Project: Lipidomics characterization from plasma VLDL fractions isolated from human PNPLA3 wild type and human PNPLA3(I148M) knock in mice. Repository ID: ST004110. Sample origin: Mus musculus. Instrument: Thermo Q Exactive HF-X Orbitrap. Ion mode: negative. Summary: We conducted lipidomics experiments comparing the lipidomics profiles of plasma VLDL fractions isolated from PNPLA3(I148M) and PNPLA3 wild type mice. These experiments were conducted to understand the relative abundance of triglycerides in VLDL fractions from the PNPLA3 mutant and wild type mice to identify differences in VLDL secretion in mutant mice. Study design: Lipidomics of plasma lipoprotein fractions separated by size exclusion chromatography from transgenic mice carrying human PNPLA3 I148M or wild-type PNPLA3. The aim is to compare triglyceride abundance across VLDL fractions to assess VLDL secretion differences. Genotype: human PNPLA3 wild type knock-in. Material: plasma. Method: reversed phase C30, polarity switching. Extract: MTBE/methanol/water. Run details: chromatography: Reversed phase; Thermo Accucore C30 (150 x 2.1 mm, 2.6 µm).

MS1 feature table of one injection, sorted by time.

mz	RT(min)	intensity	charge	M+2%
284.9431	9.24	8.4e4	-	-
616.8739	9.25	1.0e5	-	-
773.6442	9.27	8.7e4	-	-
681.6167	9.28	8.8e4	-	-
582.8827	9.28	8.7e4	-	-
224.9139	9.34	1.1e5	-	-
248.8309	9.35	1.2e5	-	-
357.0645	9.35	8.5e4	-	-
840.9468	9.40	8.4e4	-	-
404.0951	9.44	9.7e4	-	-
249.1167	9.46	1.2e5	-	-
642.8079	9.46	1.0e5	-	-
770.5768	9.46	1.0e5	-	-
284.9430	9.46	8.4e4	-	-
236.9300	9.47	1.0e5	-	-
250.9806	9.49	1.0e5	-	-
267.0679	9.50	8.4e4	-	-
762.6036	9.52	8.2e4	-	-
248.8276	9.53	1.1e5	-	-
330.1122	9.54	8.2e4	-	-
284.9429	9.57	8.3e4	-	-
466.9450	9.59	9.4e4	-	-
793.6294	9.59	8.4e4	-	-
540.9240	9.62	1.2e5	-	-
353.9549	9.62	1.0e5	-	-
728.6046	9.62	9.7e4	-	-
224.9168	9.63	1.5e5	-	-
859.5891	9.63	1.1e5	-	-
383.3535	9.63	8.6e4	-	-
304.9145	9.65	8.2e4	-	-
343.1243	9.66	1.2e5	-	-
249.1208	9.66	9.3e4	-	-
495.4791	9.66	8.8e4	-	-
743.5961	9.71	9.8e4	-	-
506.8722	9.72	8.9e4	-	-
362.8763	9.72	8.3e4	-	-
1833.9344	9.74	1.7e5	-	-
249.0234	9.75	1.7e5	-	-
248.8282	9.75	1.2e5	-	-
236.9297	9.78	1.5e5	-	-
